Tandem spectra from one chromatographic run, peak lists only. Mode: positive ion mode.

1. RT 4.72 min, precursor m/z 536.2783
high (over 30%): 120.079, 206.101, 251.121, 446.264
mid (5 to 30%): 104.054, 121.080, 129.102, 130.050, 130.088, 147.106, 175.108, 177.098, 185.170, 187.094, 194.059, 199.110, 217.084, 217.122, 218.148, 245.132, 248.158, 252.124, 261.160, 268.127, 279.116, 428.258, 447.264, 498.232

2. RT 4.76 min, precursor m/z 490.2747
high (over 30%): 129.101, 173.128, 205.118, 233.164
mid (5 to 30%): 110.071, 118.084, 119.050, 120.082, 130.060, 136.077, 155.088, 155.117, 166.082, 169.131, 174.132, 180.103, 197.160, 201.120, 226.115, 241.195, 244.132, 246.148, 261.154, 277.118, 313.213, 316.145, 391.201, 460.209

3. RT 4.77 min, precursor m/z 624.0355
high (over 30%): 622.028
mid (5 to 30%): 477.987, 540.005, 558.014
low (up to 5%): 247.933, 267.946, 269.935, 274.931, 287.949, 288.933, 289.941, 291.940, 311.943, 331.954, 333.944, 351.961, 352.942, 373.959, 393.971, 413.977, 415.970, 416.959, 455.987, 475.992, 476.998, 494.005, 541.010, 624.036

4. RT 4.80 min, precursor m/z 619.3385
high (over 30%): 393.969, 455.983, 477.989, 540.006, 558.015
mid (5 to 30%): 129.104, 204.979, 265.954, 269.936, 284.155, 289.944, 305.162, 309.946, 311.938, 329.958, 331.957, 333.949, 351.960, 353.954, 395.962, 413.976, 415.259, 415.968, 457.980, 475.992, 478.997, 541.017, 559.022

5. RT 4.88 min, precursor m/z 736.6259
high (over 30%): 129.100, 136.075, 175.119, 314.669, 531.296, 628.340, 629.341
mid (5 to 30%): 104.055, 120.088, 157.097, 158.091, 159.083, 169.132, 173.129, 187.105, 215.111, 226.113, 240.133, 282.174, 338.233, 361.195, 463.262, 532.295, 599.310, 684.381, 688.872, 694.366, 734.330

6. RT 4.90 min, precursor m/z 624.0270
high (over 30%): 622.030
mid (5 to 30%): 477.988, 540.006
low (up to 5%): 120.081, 125.989, 168.005, 204.977, 267.941, 289.944, 291.936, 309.951, 331.956, 349.962, 351.958, 373.957, 391.968, 393.971, 411.982, 413.979, 415.972, 455.991, 475.992, 478.984, 520.011, 541.003, 558.018, 559.023, 624.034

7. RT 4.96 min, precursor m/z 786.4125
high (over 30%): 786.414
mid (5 to 30%): 136.076, 141.062, 141.100, 171.113, 183.068, 211.146, 226.119, 228.128, 237.127, 242.145, 311.172, 341.214, 392.043, 398.343, 404.243, 439.260, 507.271, 530.699, 540.738, 601.235, 601.331, 621.268, 640.348, 653.158, 739.295, 770.395, 771.654

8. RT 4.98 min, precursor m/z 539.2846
high (over 30%): 159.087, 159.109, 170.057, 175.119, 186.118, 187.100
mid (5 to 30%): 110.067, 129.066, 129.103, 130.066, 132.082, 136.081, 137.077, 165.087, 180.098, 211.141, 228.126, 238.117, 271.048, 309.099, 349.127, 384.213, 403.131, 414.214, 429.187, 486.230, 515.326, 516.325

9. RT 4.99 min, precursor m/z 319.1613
high (over 30%): 148.074, 166.083, 194.079
mid (5 to 30%): 102.042, 105.064, 106.062, 107.073, 122.981, 124.070, 126.005, 134.060, 135.063, 136.069, 149.078, 151.122, 153.014, 166.046, 167.999, 172.953, 176.070, 177.085, 184.139, 196.945, 197.124, 206.090, 242.104, 256.095, 291.168

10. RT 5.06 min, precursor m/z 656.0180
high (over 30%): 120.080, 129.107, 136.075, 145.058, 173.057, 230.080, 262.156
mid (5 to 30%): 139.122, 171.113, 185.055, 186.218, 213.084, 213.122, 215.136, 265.121, 272.117, 290.115, 300.153, 301.121, 314.111, 353.189, 361.160, 371.231, 377.144, 378.150, 390.177, 467.234, 506.260

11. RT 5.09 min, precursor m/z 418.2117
high (over 30%): 294.138, 295.136
mid (5 to 30%): 91.070, 111.057, 120.082, 125.074, 138.090, 149.097, 152.034, 154.156, 159.119, 207.108, 235.128, 249.138, 263.069, 263.198, 277.108, 282.081, 285.181, 288.119, 296.140, 301.182, 321.151, 336.091, 351.160, 401.144, 416.310, 418.216

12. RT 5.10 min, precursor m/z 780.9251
high (over 30%): 173.127, 201.122
mid (5 to 30%): 129.100, 143.119, 184.075, 202.122, 203.094, 219.110, 223.145, 260.190, 298.177, 312.126, 330.131, 344.147, 345.170, 366.173, 380.207, 384.182, 411.164, 411.241, 415.231, 457.227, 490.245, 491.255, 526.253, 598.680, 627.300, 681.380

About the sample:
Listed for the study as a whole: Homo sapiens, Rattus norvegicus
Acquired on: maXis
Preparation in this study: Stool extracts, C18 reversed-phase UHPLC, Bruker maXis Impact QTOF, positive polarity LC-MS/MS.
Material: stool
Method: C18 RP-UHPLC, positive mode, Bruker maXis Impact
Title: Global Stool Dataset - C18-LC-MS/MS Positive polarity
